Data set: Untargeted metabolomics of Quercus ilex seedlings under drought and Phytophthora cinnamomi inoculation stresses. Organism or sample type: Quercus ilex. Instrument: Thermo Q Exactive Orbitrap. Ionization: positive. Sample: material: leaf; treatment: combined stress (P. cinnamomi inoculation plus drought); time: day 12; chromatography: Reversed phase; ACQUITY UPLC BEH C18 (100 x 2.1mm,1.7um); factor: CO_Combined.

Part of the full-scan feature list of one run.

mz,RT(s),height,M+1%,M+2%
193.1196,368,2.0e7,11,-
135.1165,368,1.7e7,11,-
121.1009,369,2.8e8,10,-
369.2263,369,1.4e7,22,-
185.1167,369,1.3e7,12,-
167.1062,370,8.7e8,11,-
207.0987,370,5.9e8,10,-
123.1165,370,1.2e8,10,-
181.1219,370,1.2e8,12,1
139.1114,370,5.7e7,10,-
149.0958,370,3.9e7,10,-
125.0594,370,2.3e7,7,-
105.0696,370,1.2e7,10,-
269.0690,370,2.3e7,-,-
339.1406,371,2.0e7,17,1
107.0852,371,2.1e7,9,-
221.0780,372,6.7e7,11,1
565.2243,372,2.9e7,30,5
181.0854,372,1.4e7,10,-
216.1226,372,1.3e7,12,-
163.0750,372,6.0e7,11,-
563.2086,374,1.8e7,29,-
116.9856,374,3.0e7,-,-
409.1826,375,5.3e7,21,3
355.1720,375,2.6e7,16,2
207.0988,377,6.1e7,11,-
167.1063,377,1.1e8,11,-
121.1009,377,4.4e7,10,-
123.1165,377,2.2e7,10,-
188.1641,377,1.5e7,12,-
181.1218,377,2.8e7,12,-
340.2589,378,1.1e9,42,-
679.5112,378,2.7e8,42,9
701.4931,378,2.3e8,41,10
351.2500,378,1.1e8,38,-
359.2320,378,3.9e7,39,-
362.2404,378,1.5e7,37,-
135.1165,378,7.5e7,11,-
419.1691,379,1.9e7,25,4
401.1586,379,3.4e7,24,4
193.1196,379,5.9e7,-,-
441.1509,379,1.4e7,29,5
289.1640,379,1.3e7,17,-
153.1270,380,3.2e7,10,-
107.0852,380,1.3e7,-,-
325.2268,381,2.1e7,22,3
116.9856,381,3.2e7,-,-
207.0988,382,2.2e7,10,-
167.1063,386,2.3e7,11,-
207.0988,386,2.2e7,10,-
249.1457,387,1.8e7,14,-
209.1532,387,1.3e7,14,-
223.0937,389,2.6e7,11,-
165.0907,389,2.3e7,10,-
193.1196,389,2.7e7,11,-
135.1165,389,1.6e7,12,-
153.1270,389,1.3e7,11,-
116.9856,390,3.3e7,-,-
487.2139,391,1.4e7,23,3
98.9839,391,1.3e7,-,-
116.9856,392,3.3e7,-,-
495.1828,393,3.4e7,24,3
231.1350,394,3.7e7,15,-
209.1144,394,2.8e7,10,-
169.1219,394,2.4e7,11,-
109.1009,394,1.6e7,8,-
123.1165,394,1.6e7,11,-
127.1114,394,1.4e7,8,-
209.1532,395,1.3e8,14,1
396.8008,395,1.3e9,48,-
814.5763,395,1.6e8,48,13
792.5943,395,1.5e8,46,13
407.7918,395,1.4e8,48,-
415.7738,395,4.4e7,50,-
418.7823,395,2.2e7,50,-
116.9856,400,3.5e7,-,-
107.0852,401,1.6e7,-,-
478.2270,402,1.5e7,24,4
231.1350,402,8.0e8,14,1
191.1425,402,7.2e8,14,1
133.1008,402,5.1e8,0,1
209.1532,402,2.8e8,14,1
137.0957,402,2.7e8,10,-
149.1321,402,7.1e7,13,1
134.1042,402,5.4e7,5,-
417.2988,402,5.2e7,29,4
483.1824,402,4.7e7,25,4
135.0800,402,4.5e7,10,4
121.1008,402,2.5e7,11,-
163.1476,402,2.2e7,12,-
173.1320,402,2.1e7,16,-
293.1053,402,2.0e7,16,6
439.2807,402,2.0e7,29,4
247.1298,404,1.2e7,14,-
207.1376,406,2.7e7,14,-
116.9856,407,3.7e7,-,-
483.1826,407,2.3e7,23,-
485.1985,408,1.3e7,25,-
475.3245,408,2.3e7,56,-
453.3428,409,3.2e8,54,-
927.6599,409,5.9e7,56,16
464.3338,409,5.6e7,54,-
472.3159,409,1.8e7,58,-
905.6777,409,1.6e7,52,18
545.1981,410,1.8e7,28,6
540.2427,410,1.3e7,27,6
209.1532,413,2.2e7,14,-
249.1456,413,1.6e7,13,-
515.1877,413,2.1e7,27,5
455.1880,415,3.5e7,22,4
181.1219,415,2.4e7,12,-
203.1038,415,1.4e7,11,-
521.1983,418,1.2e7,28,6
116.9856,419,4.0e7,-,-
551.2087,419,1.5e7,28,6
98.9839,419,1.2e7,-,-
251.1613,419,1.2e7,14,-
469.2036,419,2.4e7,24,4
116.9856,421,4.1e7,-,-
509.8849,421,3.6e7,62,-
531.8667,421,3.4e7,66,-
520.8756,421,2.1e7,62,-
209.1533,422,2.5e7,14,-
116.9856,424,4.0e7,-,-
385.2917,424,1.5e7,23,3
116.9856,426,4.0e7,-,-
485.1984,429,3.0e8,23,4
480.2434,429,1.5e8,22,4
947.4071,429,3.6e7,48,15
251.0854,429,3.4e7,24,-
482.1899,429,1.4e7,44,-
123.1165,429,1.4e7,11,-
295.1018,430,1.5e7,11,2
469.2037,432,3.1e7,24,3
471.2193,435,2.1e7,23,3
193.1196,436,3.3e7,10,-
209.1145,436,5.4e7,11,1
187.1325,436,2.2e7,11,-
109.1010,436,2.0e7,9,-
169.1219,436,1.6e7,11,-
383.2760,437,2.0e7,22,2
229.0831,437,1.5e7,14,-
116.9856,439,4.4e7,-,-
367.1510,439,2.0e7,21,3
116.9856,440,4.5e7,-,-
193.1197,443,2.8e7,11,-
116.9856,444,4.5e7,-,-
547.2138,450,1.4e7,29,6
245.0780,453,1.9e7,13,-
383.2760,455,1.6e7,21,-
293.1718,455,1.4e7,16,2
221.1144,457,1.2e7,10,-
158.1536,461,1.4e7,10,-
385.2918,467,2.9e7,21,3
266.1722,473,1.4e7,15,-
282.2034,477,1.9e7,15,2
183.0801,485,2.8e7,13,1
383.2760,486,1.5e7,20,2
453.3354,492,1.6e7,32,6
673.3911,493,2.9e7,38,9
84.9594,505,1.2e7,-,-
84.9594,513,1.2e7,1,-
369.2970,513,3.7e7,21,3
239.1613,518,2.4e7,13,-
367.2812,522,1.7e7,20,2
214.2525,524,2.3e7,14,1
453.1663,524,1.6e7,27,-
437.1928,525,1.9e8,26,4
415.2110,525,1.2e8,25,4
432.2376,525,9.4e7,26,4
149.0958,525,6.4e7,11,1
851.3959,525,3.2e7,54,15
84.9594,526,1.4e7,-,-
84.9594,529,1.4e7,-,-
230.2474,532,7.3e7,15,1
84.9594,534,1.3e7,-,-
299.1613,536,4.0e7,17,2
221.1168,536,1.4e7,14,-
294.2058,536,1.3e7,18,2
437.1927,538,3.6e7,27,5
84.9594,540,1.4e7,-,-
304.2993,545,8.7e8,22,2
84.9594,549,1.5e7,-,-
299.1612,550,1.4e7,18,-
84.9594,550,1.5e7,-,-
84.9594,553,1.5e7,-,-
351.2863,555,1.5e7,19,2
511.3388,555,4.7e7,31,6
84.9594,561,1.6e7,-,-
301.1406,566,5.8e7,17,2
279.1587,566,1.6e7,19,2
345.2030,567,2.2e7,20,2
335.1249,568,8.8e7,21,2
313.1429,568,2.4e7,19,2
149.0230,570,1.0e8,9,1
579.2917,570,4.8e7,36,8
163.0386,570,2.8e7,10,-
301.1405,571,5.5e8,17,2
279.1587,571,2.0e8,17,1
205.0856,571,3.7e7,12,-
